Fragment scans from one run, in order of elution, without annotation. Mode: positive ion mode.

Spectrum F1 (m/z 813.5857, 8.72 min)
81.033[11]
99.082[8]
117.090[30]
175.133[19]
233.178[16]
244.168[10]
273.189[12]
331.218[8]
332.217[8]
389.249[19]
447.291[23]
505.337[21]
563.376[22]
621.419[24]
679.464[21]
737.504[14]
795.539[12]
796.547[11]
804.562[9]
805.067[9]
811.606[9]
813.586[100]

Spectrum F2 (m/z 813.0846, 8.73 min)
81.031[15]
99.078[9]
117.093[33]
175.135[23]
186.122[11]
244.161[12]
273.183[10]
302.206[9]
331.210[9]
389.252[26]
447.296[29]
505.334[29]
563.376[20]
621.424[23]
622.427[10]
679.464[28]
737.501[16]
795.538[19]
804.570[12]
805.072[10]
811.104[15]
813.086[100]

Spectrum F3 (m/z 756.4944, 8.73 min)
81.031[5]
87.045[19]
117.087[2]
157.124[2]
200.118[3]
203.127[6]
215.157[2]
233.176[2]
258.161[2]
287.188[2]
337.105[5]
341.192[2]
351.229[2]
417.244[2]
445.232[2]
707.456[2]
733.497[3]
734.012[3]
753.524[2]
754.018[31]
754.518[26]
756.495[100]

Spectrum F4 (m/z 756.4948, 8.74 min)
81.031[2]
87.045[15]
88.048[1]
117.091[3]
157.125[2]
200.122[3]
203.124[4]
229.142[4]
258.167[2]
287.189[2]
337.104[5]
445.234[4]
733.491[3]
733.990[3]
752.535[1]
753.029[2]
753.550[2]
753.603[1]
754.017[34]
754.517[37]
754.849[2]
756.494[100]

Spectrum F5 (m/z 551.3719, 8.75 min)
81.031[4]
117.089[4]
148.976[3]
186.129[4]
193.773[5]
196.142[3]
215.169[3]
228.815[4]
247.830[3]
273.180[7]
282.276[3]
291.225[3]
295.232[6]
298.348[7]
331.208[4]
339.107[3]
438.254[4]
438.285[6]
505.333[4]
524.378[3]
548.399[4]
551.373[100]

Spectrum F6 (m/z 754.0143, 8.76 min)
81.032[10]
87.044[72]
99.082[12]
175.134[12]
200.122[12]
258.169[11]
261.170[8]
337.101[27]
338.116[8]
365.128[9]
371.238[9]
476.280[10]
517.388[10]
704.978[11]
733.490[15]
733.996[16]
750.510[17]
751.461[10]
751.532[22]
751.649[9]
752.041[15]
754.021[100]

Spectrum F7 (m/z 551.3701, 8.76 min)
82.069[4]
117.087[7]
179.150[4]
186.129[6]
247.833[4]
271.824[4]
282.318[5]
296.263[4]
299.351[4]
337.107[4]
356.706[5]
409.260[5]
429.793[4]
439.248[4]
445.284[4]
447.290[4]
505.329[4]
546.575[5]
548.402[15]
549.421[17]
549.537[4]
551.371[100]

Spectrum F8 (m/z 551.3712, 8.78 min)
99.043[5]
99.083[4]
115.078[4]
117.089[8]
133.084[5]
157.104[6]
157.125[6]
186.120[6]
215.143[5]
233.176[6]
244.170[5]
263.235[6]
282.277[11]
296.263[5]
337.106[8]
389.251[7]
447.299[5]
448.309[5]
528.001[6]
548.397[6]
549.410[14]
551.374[100]

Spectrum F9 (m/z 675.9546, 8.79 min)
87.043[3]
137.107[2]
157.123[7]
158.106[2]
177.124[3]
235.158[4]
337.056[2]
337.104[49]
337.895[2]
338.109[10]
358.289[2]
365.135[100]
366.140[14]
652.446[3]
672.971[16]
673.473[15]
673.979[5]
674.408[2]
675.954[35]

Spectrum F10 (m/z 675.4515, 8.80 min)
81.032[3]
101.069[2]
117.093[3]
157.121[9]
175.134[4]
206.119[2]
215.167[4]
264.185[3]
337.104[48]
338.109[3]
338.922[2]
365.054[4]
365.096[7]
365.136[100]
366.143[16]
419.238[3]
652.931[3]
671.512[3]
672.473[3]
672.968[15]
673.475[27]
675.453[64]

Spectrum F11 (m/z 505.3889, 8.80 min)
87.044[6]
121.035[8]
131.072[5]
135.077[5]
149.134[6]
153.058[6]
235.155[5]
266.282[6]
285.084[6]
365.135[9]
394.862[6]
453.283[6]
457.283[8]
458.287[7]
469.416[5]
470.415[7]
486.211[6]
502.352[7]
503.279[54]
503.316[16]
503.375[9]
505.387[100]

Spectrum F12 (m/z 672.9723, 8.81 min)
81.031[14]
99.082[14]
117.092[11]
147.106[11]
157.120[35]
175.134[31]
206.141[22]
215.171[14]
337.100[13]
345.240[12]
365.134[22]
453.284[18]
631.388[12]
652.939[13]
653.975[11]
669.426[33]
669.946[28]
670.452[33]
670.518[27]
670.946[20]
671.436[16]
672.970[100]

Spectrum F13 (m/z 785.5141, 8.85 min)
81.031[8]
87.045[26]
99.079[7]
108.085[5]
117.092[5]
157.103[4]
157.124[4]
200.119[8]
203.129[9]
258.158[4]
261.170[4]
287.185[6]
417.253[8]
733.988[4]
762.518[8]
763.017[6]
763.516[4]
781.572[5]
782.584[5]
783.035[34]
783.542[44]
785.517[100]

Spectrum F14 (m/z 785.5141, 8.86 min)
81.030[6]
87.043[16]
101.098[3]
115.073[3]
117.090[5]
159.136[3]
200.120[3]
203.131[5]
229.148[3]
233.178[2]
258.165[6]
417.250[3]
475.282[2]
591.370[2]
733.486[2]
762.505[4]
763.516[3]
782.521[3]
782.597[3]
783.040[38]
783.540[39]
785.514[100]

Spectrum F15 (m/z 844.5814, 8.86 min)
115.075[3]
117.091[6]
175.132[3]
186.124[2]
233.176[3]
273.189[2]
302.208[2]
337.104[2]
365.135[2]
366.146[2]
447.295[2]
545.348[2]
563.367[3]
621.419[2]
840.651[2]
841.236[2]
841.568[5]
841.932[4]
842.111[19]
842.604[22]
842.990[2]
844.584[100]

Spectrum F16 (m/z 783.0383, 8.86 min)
81.031[10]
87.045[71]
101.095[10]
108.086[8]
117.090[12]
203.128[17]
261.174[12]
284.705[8]
313.191[12]
337.088[8]
733.487[8]
762.511[36]
763.009[12]
763.520[18]
765.496[12]
779.529[18]
780.561[20]
780.672[8]
781.070[16]
781.133[9]
781.505[13]
783.039[100]

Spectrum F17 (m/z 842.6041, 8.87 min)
81.029[12]
99.082[14]
117.088[19]
157.103[12]
157.124[12]
175.133[21]
186.125[17]
215.138[15]
233.173[14]
273.183[15]
291.216[14]
365.142[20]
447.288[16]
563.377[22]
621.417[27]
679.458[24]
737.504[32]
839.558[22]
839.611[26]
840.274[21]
840.578[12]
842.609[100]

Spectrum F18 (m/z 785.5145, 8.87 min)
81.031[2]
87.044[16]
200.121[2]
203.127[4]
229.142[4]
258.165[4]
287.684[2]
319.213[3]
365.135[2]
475.283[2]
733.498[2]
733.983[2]
762.510[4]
763.007[3]
763.501[2]
781.565[2]
782.591[2]
783.037[29]
783.186[3]
783.540[38]
783.657[2]
785.514[100]

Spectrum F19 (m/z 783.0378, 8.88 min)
81.031[11]
87.045[100]
88.048[7]
99.081[8]
117.090[16]
145.089[7]
203.125[7]
287.182[12]
319.224[7]
417.244[8]
445.277[7]
457.274[8]
739.514[8]
762.512[24]
763.021[15]
763.508[9]
779.489[7]
779.554[10]
780.550[19]
781.046[10]
781.516[11]
783.038[71]

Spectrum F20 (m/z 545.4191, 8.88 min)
117.094[5]
135.113[2]
145.100[3]
151.078[2]
156.136[2]
181.124[2]
186.122[2]
207.027[2]
228.818[3]
244.166[4]
261.107[3]
261.146[59]
262.150[16]
287.168[2]
330.675[2]
337.104[5]
343.222[2]
353.284[2]
485.123[2]
519.272[2]
542.183[2]
545.417[100]

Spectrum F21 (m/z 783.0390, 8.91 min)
87.046[41]
88.046[10]
117.096[7]
157.118[7]
203.122[11]
241.105[6]
258.159[7]
261.169[6]
316.709[8]
475.286[6]
617.472[6]
707.445[9]
762.506[21]
763.021[28]
763.516[8]
779.471[9]
779.522[18]
780.183[7]
780.490[8]
780.561[26]
781.055[13]
783.038[100]

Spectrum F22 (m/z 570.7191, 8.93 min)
81.031[5]
99.078[3]
117.090[3]
175.133[3]
186.126[4]
213.116[2]
215.146[4]
233.177[5]
244.170[3]
247.830[8]
273.168[3]
282.280[2]
283.258[3]
283.285[5]
284.285[3]
311.310[4]
313.208[4]
413.377[3]
429.285[3]
505.330[3]
567.571[2]
570.720[100]

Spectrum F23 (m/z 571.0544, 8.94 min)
81.028[2]
117.091[4]
186.123[3]
247.835[3]
267.181[3]
267.857[2]
282.279[3]
282.309[3]
283.289[3]
311.312[4]
312.318[4]
313.199[2]
337.102[3]
351.227[3]
380.247[2]
389.252[3]
447.300[5]
563.383[4]
567.578[4]
568.369[4]
569.307[4]
571.056[100]

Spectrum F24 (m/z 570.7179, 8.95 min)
99.080[2]
117.092[4]
157.124[3]
247.158[3]
247.807[2]
273.185[4]
282.284[3]
283.279[6]
284.287[4]
302.205[3]
310.318[4]
311.318[4]
312.312[3]
337.107[3]
380.256[3]
447.297[4]
505.339[4]
524.861[2]
563.370[3]
567.574[8]
568.576[4]
570.718[100]

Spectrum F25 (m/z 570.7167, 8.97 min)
81.031[3]
111.078[2]
157.107[3]
186.126[4]
267.177[3]
282.287[3]
282.295[4]
283.283[6]
310.315[6]
311.318[11]
312.320[6]
328.339[2]
331.204[2]
389.248[3]
466.301[2]
505.338[5]
506.345[2]
554.875[2]
563.376[5]
564.381[4]
567.568[8]
570.718[100]

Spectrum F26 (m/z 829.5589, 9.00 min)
87.045[16]
99.081[20]
101.095[19]
115.074[17]
117.091[31]
175.133[34]
186.124[26]
215.147[21]
233.174[23]
244.166[32]
273.187[21]
389.254[16]
447.294[29]
505.337[24]
563.377[22]
621.420[24]
679.461[29]
737.507[20]
795.540[18]
827.081[25]
827.583[26]
829.561[100]

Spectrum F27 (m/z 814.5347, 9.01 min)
87.043[25]
115.075[4]
117.090[7]
200.119[5]
203.130[6]
215.146[3]
229.143[3]
233.174[4]
258.164[3]
287.193[3]
417.248[5]
438.301[3]
447.289[3]
505.339[3]
533.330[3]
791.529[9]
792.035[10]
810.594[3]
811.604[4]
812.058[38]
812.562[38]
814.536[100]

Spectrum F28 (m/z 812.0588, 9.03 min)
87.045[81]
117.094[15]
157.104[7]
157.123[10]
175.131[13]
203.129[12]
233.174[13]
258.161[10]
313.198[11]
331.229[11]
357.196[7]
457.274[7]
505.331[7]
649.421[11]
791.531[49]
792.034[33]
792.547[14]
808.061[9]
808.525[7]
809.599[26]
810.081[29]
812.063[100]

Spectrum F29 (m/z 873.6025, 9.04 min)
117.089[8]
175.136[5]
233.177[4]
459.223[5]
460.224[3]
461.247[3]
492.254[3]
505.230[4]
533.253[26]
534.261[6]
563.372[3]
592.269[11]
593.275[45]
594.284[10]
853.592[3]
869.642[5]
870.133[3]
870.595[5]
871.126[16]
871.577[59]
871.707[3]
873.603[100]

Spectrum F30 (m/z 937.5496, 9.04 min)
115.073[3]
251.125[2]
284.815[4]
333.160[2]
337.100[5]
365.135[3]
493.297[4]
505.329[3]
600.492[3]
779.425[2]
807.400[3]
807.489[2]
808.421[2]
881.468[3]
882.491[5]
933.653[3]
933.988[5]
934.318[3]
935.524[20]
935.661[4]
935.696[5]
937.552[100]

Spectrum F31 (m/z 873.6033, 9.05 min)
115.075[2]
117.091[5]
175.136[2]
389.253[3]
447.290[2]
459.219[2]
460.226[3]
461.235[2]
505.334[3]
533.254[13]
534.255[3]
563.372[2]
592.265[5]
593.277[23]
594.276[7]
621.421[3]
870.107[2]
870.549[4]
871.130[21]
871.573[55]
872.069[2]
873.603[100]

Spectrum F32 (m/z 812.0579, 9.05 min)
87.043[78]
99.080[8]
101.097[11]
108.087[8]
117.090[20]
157.117[9]
175.131[10]
233.177[9]
261.171[8]
337.107[12]
525.359[9]
763.019[9]
769.534[8]
791.535[41]
792.025[16]
792.528[10]
793.040[9]
808.544[10]
809.563[21]
809.598[21]
810.091[14]
812.060[100]

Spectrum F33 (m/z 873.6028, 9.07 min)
99.082[2]
117.091[3]
175.132[3]
233.175[2]
389.250[2]
505.337[2]
533.254[10]
534.257[3]
563.380[2]
592.270[5]
593.277[14]
594.281[5]
621.419[2]
853.579[2]
862.628[2]
869.629[2]
870.106[2]
870.575[4]
871.126[20]
871.572[33]
871.615[21]
873.603[100]

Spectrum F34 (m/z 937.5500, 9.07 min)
115.075[6]
147.120[4]
191.106[3]
244.172[3]
251.124[5]
337.102[7]
365.137[6]
444.952[3]
463.191[4]
665.558[4]
751.322[4]
801.550[3]
807.412[11]
881.480[7]
933.624[4]
933.690[3]
933.979[9]
934.646[4]
934.991[3]
935.527[13]
935.730[7]
937.549[100]

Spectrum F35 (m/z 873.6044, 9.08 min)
117.091[2]
175.133[3]
244.166[2]
389.246[1]
459.221[2]
505.337[2]
533.254[5]
534.262[2]
563.376[2]
592.266[3]
593.275[9]
594.277[4]
621.416[2]
679.461[2]
737.506[2]
870.118[2]
870.569[2]
870.621[3]
871.122[18]
871.576[21]
871.625[22]
873.602[100]

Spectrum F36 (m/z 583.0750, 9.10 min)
81.031[100]
87.045[63]
108.084[70]
117.088[36]
157.121[43]
175.132[74]
215.143[90]
233.170[63]
244.165[49]
247.832[79]
267.178[93]
272.178[33]
273.186[59]
284.180[42]
342.217[33]
389.257[43]
438.293[93]
445.279[39]
447.302[57]
505.344[41]
506.349[60]
563.394[49]

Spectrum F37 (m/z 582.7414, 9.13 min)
81.032[45]
117.092[100]
157.123[26]
175.129[36]
186.125[45]
215.146[48]
233.176[41]
244.168[61]
247.827[30]
248.165[39]
267.170[28]
273.184[55]
302.212[47]
429.285[29]
438.290[29]
447.299[48]
448.303[29]
467.314[48]
496.332[31]
503.319[33]
505.342[40]
563.386[46]

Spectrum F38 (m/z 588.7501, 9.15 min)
81.031[59]
117.092[62]
175.132[48]
215.143[53]
228.820[33]
233.175[32]
244.166[86]
247.829[100]
248.162[36]
267.175[42]
286.864[37]
302.211[42]
305.871[41]
310.310[37]
331.206[51]
389.254[37]
409.265[35]
409.773[37]
429.285[32]
496.329[34]
505.336[44]
563.377[63]

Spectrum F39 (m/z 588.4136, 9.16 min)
101.096[34]
117.091[81]
157.103[33]
186.124[47]
198.120[37]
206.141[46]
215.147[35]
244.164[69]
247.831[97]
267.178[83]
286.860[44]
305.874[72]
313.200[51]
351.226[47]
389.248[78]
429.295[37]
438.286[34]
447.287[100]
496.328[37]
505.339[65]
563.369[67]
586.465[35]

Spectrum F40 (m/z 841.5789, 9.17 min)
87.044[75]
99.081[12]
117.090[13]
157.118[8]
203.128[17]
261.167[13]
287.180[8]
316.206[11]
337.111[10]
417.267[8]
533.330[14]
765.513[9]
820.548[29]
821.052[28]
821.563[20]
823.552[8]
837.615[9]
838.607[14]
839.101[24]
839.573[19]
839.625[25]
841.578[100]

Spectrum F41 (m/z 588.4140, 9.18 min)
117.091[75]
157.101[61]
186.122[63]
215.144[63]
228.821[57]
233.178[42]
244.167[95]
248.165[55]
273.184[59]
286.863[50]
302.206[43]
331.211[51]
371.247[57]
380.247[56]
389.253[66]
447.294[59]
467.312[42]
503.319[36]
505.330[100]
525.351[49]
561.356[35]
563.373[55]

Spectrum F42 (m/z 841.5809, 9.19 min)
87.044[45]
99.079[12]
117.090[16]
157.124[11]
175.134[6]
200.128[5]
203.126[13]
229.141[7]
287.184[5]
417.245[5]
475.290[8]
533.327[6]
676.524[5]
820.551[40]
821.056[27]
821.553[14]
822.058[6]
838.598[18]
839.104[12]
839.241[5]
839.606[14]
841.582[100]

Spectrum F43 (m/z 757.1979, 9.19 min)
87.043[48]
99.081[37]
101.095[32]
117.092[100]
175.133[51]
233.171[27]
267.177[37]
325.222[26]
380.242[29]
389.254[35]
438.291[47]
438.790[32]
447.295[26]
448.301[24]
467.314[40]
496.329[54]
505.337[45]
525.353[50]
525.849[27]
563.379[28]
621.418[24]
679.465[32]

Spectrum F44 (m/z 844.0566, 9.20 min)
87.044[19]
101.095[3]
115.075[2]
117.095[3]
157.121[3]
175.132[3]
200.121[4]
203.127[3]
229.141[4]
287.185[2]
417.250[4]
591.379[2]
791.532[2]
820.557[5]
821.054[5]
840.900[5]
841.080[36]
841.578[33]
841.912[10]
842.083[16]
842.253[6]
844.058[100]

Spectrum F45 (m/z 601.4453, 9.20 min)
97.067[3]
118.095[4]
186.120[3]
203.133[4]
225.741[3]
233.175[3]
277.189[3]
315.147[3]
317.172[100]
318.172[16]
319.182[11]
320.186[3]
365.136[14]
408.259[3]
411.361[11]
560.200[3]
593.955[3]
598.380[3]
598.460[5]
599.397[4]
599.452[9]
601.443[89]

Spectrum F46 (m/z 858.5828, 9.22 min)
87.044[15]
101.098[20]
117.090[25]
157.123[14]
175.132[25]
244.167[24]
273.188[16]
302.206[13]
331.219[12]
389.253[21]
447.294[20]
505.344[15]
563.372[19]
621.416[21]
679.459[31]
737.502[25]
738.515[13]
795.538[21]
853.586[18]
855.657[16]
856.592[14]
858.583[100]

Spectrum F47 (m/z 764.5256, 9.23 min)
87.045[5]
99.081[6]
117.090[9]
157.122[6]
175.135[5]
186.121[3]
233.175[5]
235.161[3]
325.220[5]
389.250[4]
438.286[3]
447.291[3]
467.310[3]
505.338[4]
612.409[3]
737.503[5]
761.866[3]
762.208[3]
762.536[19]
762.878[16]
763.014[11]
764.528[100]

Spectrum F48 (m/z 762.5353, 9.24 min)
87.044[75]
99.081[50]
101.069[38]
117.091[82]
157.122[100]
175.133[39]
233.181[43]
267.180[38]
363.917[37]
389.256[33]
438.791[37]
447.294[37]
496.333[35]
505.340[52]
525.352[45]
545.358[33]
563.376[50]
679.471[46]
737.506[58]
739.510[33]
760.033[59]
760.546[51]

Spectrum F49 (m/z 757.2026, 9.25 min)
87.044[62]
99.081[71]
101.095[54]
115.075[69]
117.091[100]
157.121[81]
175.133[91]
186.124[57]
233.174[53]
247.831[57]
344.906[40]
363.911[48]
409.269[93]
438.289[83]
447.297[71]
467.309[77]
496.336[70]
525.353[55]
554.371[62]
621.424[57]
679.455[55]
737.499[49]

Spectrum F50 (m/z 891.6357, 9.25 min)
81.031[26]
99.082[28]
101.098[28]
115.074[32]
117.092[100]
157.122[21]
175.134[40]
186.124[39]
215.147[46]
233.176[64]
244.166[28]
273.184[26]
302.210[26]
349.282[20]
389.265[20]
505.335[27]
621.413[24]
679.460[22]
737.510[28]
887.613[30]
888.101[32]
889.669[84]

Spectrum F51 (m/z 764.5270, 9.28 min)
81.032[4]
99.080[10]
115.075[7]
117.089[7]
157.124[7]
313.197[4]
325.219[5]
438.284[4]
467.310[6]
496.332[5]
496.838[6]
505.339[4]
563.376[5]
621.416[6]
679.457[4]
737.508[6]
740.017[4]
762.185[4]
762.516[27]
762.876[19]
763.015[33]
764.527[100]

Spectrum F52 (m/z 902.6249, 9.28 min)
87.045[2]
99.082[1]
117.092[3]
175.132[2]
233.175[1]
273.186[1]
389.250[2]
447.296[2]
505.332[3]
563.378[3]
621.418[2]
622.421[1]
679.454[3]
737.504[3]
795.546[2]
853.590[2]
898.667[1]
899.150[2]
899.633[4]
900.147[20]
900.650[17]
902.626[100]

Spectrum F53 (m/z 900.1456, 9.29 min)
117.090[23]
157.124[11]
175.134[18]
233.176[13]
273.187[14]
389.250[9]
447.292[18]
505.332[18]
506.342[13]
563.377[23]
564.385[12]
621.417[34]
679.458[19]
737.506[30]
738.505[12]
795.548[16]
796.543[12]
841.905[14]
853.589[20]
897.667[20]
898.169[21]
900.146[100]

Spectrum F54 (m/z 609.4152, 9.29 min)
81.032[2]
87.044[7]
99.079[4]
117.092[3]
175.137[2]
186.127[7]
215.147[2]
233.175[2]
244.168[4]
248.166[3]
248.855[2]
302.207[4]
325.218[2]
371.246[2]
389.257[4]
429.286[2]
447.293[3]
467.315[2]
496.829[2]
561.365[3]
563.379[4]
609.411[100]

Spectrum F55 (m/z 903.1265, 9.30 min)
99.080[2]
175.136[1]
215.145[1]
233.176[2]
389.251[1]
447.296[2]
505.332[2]
563.378[2]
621.421[3]
679.459[2]
737.508[2]
795.545[2]
796.554[1]
853.590[2]
892.132[1]
899.134[1]
899.642[2]
900.148[17]
900.648[18]
901.154[9]
901.620[12]
903.127[100]

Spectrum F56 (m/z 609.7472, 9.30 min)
81.031[4]
117.091[6]
137.106[2]
157.120[3]
175.132[4]
186.124[3]
215.146[4]
228.817[3]
247.161[2]
247.831[3]
273.189[2]
305.868[2]
306.210[2]
325.222[2]
331.231[2]
389.253[5]
409.266[4]
438.290[2]
447.295[3]
563.378[3]
607.755[2]
609.750[100]

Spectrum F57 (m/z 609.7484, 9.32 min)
81.031[3]
117.091[3]
157.118[2]
175.133[5]
186.125[3]
215.146[4]
243.159[2]
244.164[3]
247.830[5]
267.176[4]
273.191[3]
286.859[2]
331.203[3]
380.246[2]
389.254[3]
409.266[3]
447.293[4]
467.317[3]
505.338[4]
561.361[2]
563.382[4]
609.749[100]

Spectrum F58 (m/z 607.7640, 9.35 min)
81.032[34]
99.082[39]
115.076[50]
117.092[70]
175.133[64]
186.121[37]
247.832[87]
248.166[61]
267.178[100]
286.859[40]
331.212[43]
380.247[35]
389.253[71]
438.296[44]
445.278[34]
447.289[68]
448.302[30]
467.307[35]
467.814[49]
505.334[82]
563.376[79]
605.387[49]

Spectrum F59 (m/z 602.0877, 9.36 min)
81.030[45]
108.085[23]
117.091[55]
175.132[36]
186.124[29]
228.817[47]
233.175[48]
244.169[39]
247.832[100]
267.176[36]
273.187[47]
302.210[39]
331.221[29]
380.248[39]
389.253[40]
409.269[43]
438.287[31]
438.790[23]
447.296[64]
467.304[30]
505.337[56]
563.375[31]

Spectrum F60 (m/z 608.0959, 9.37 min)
81.032[56]
99.081[47]
117.089[86]
157.105[61]
175.136[70]
186.124[100]
215.147[52]
228.819[64]
244.167[92]
247.831[66]
248.165[52]
267.180[46]
273.193[41]
302.212[55]
331.216[52]
389.253[70]
438.291[69]
447.298[95]
467.314[44]
496.835[45]
506.339[48]
563.378[85]

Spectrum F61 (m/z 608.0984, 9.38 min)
81.032[58]
99.080[38]
117.090[57]
175.130[46]
186.123[56]
215.149[39]
228.820[45]
244.168[69]
247.825[93]
248.163[50]
267.177[50]
273.189[56]
286.860[52]
305.875[40]
389.250[80]
409.273[42]
409.764[42]
438.291[44]
447.297[69]
467.311[62]
505.336[51]
563.374[100]

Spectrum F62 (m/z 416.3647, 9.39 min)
99.081[3]
103.883[2]
109.100[2]
121.065[4]
123.081[2]
131.086[3]
148.085[3]
150.069[13]
151.076[60]
152.081[6]
153.090[2]
163.109[3]
165.094[2]
190.103[2]
191.104[21]
192.114[4]
205.123[4]
303.224[3]
371.184[2]
373.316[2]
414.330[2]
416.366[100]

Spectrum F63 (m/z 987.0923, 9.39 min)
901.196[2]
901.612[3]
902.105[4]
902.477[2]
902.626[97]
903.037[5]
903.126[100]
903.524[3]
903.629[59]
903.799[2]
904.059[3]
904.133[19]
904.631[4]
982.631[2]

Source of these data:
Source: Homo sapiens
MS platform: maXis
Study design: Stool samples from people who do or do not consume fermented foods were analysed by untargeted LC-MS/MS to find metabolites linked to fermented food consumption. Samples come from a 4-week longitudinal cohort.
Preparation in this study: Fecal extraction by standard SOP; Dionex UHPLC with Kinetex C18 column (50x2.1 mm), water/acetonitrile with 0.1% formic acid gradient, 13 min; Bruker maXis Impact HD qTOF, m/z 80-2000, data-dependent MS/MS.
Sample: material: feces
Data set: Danone fermentation study
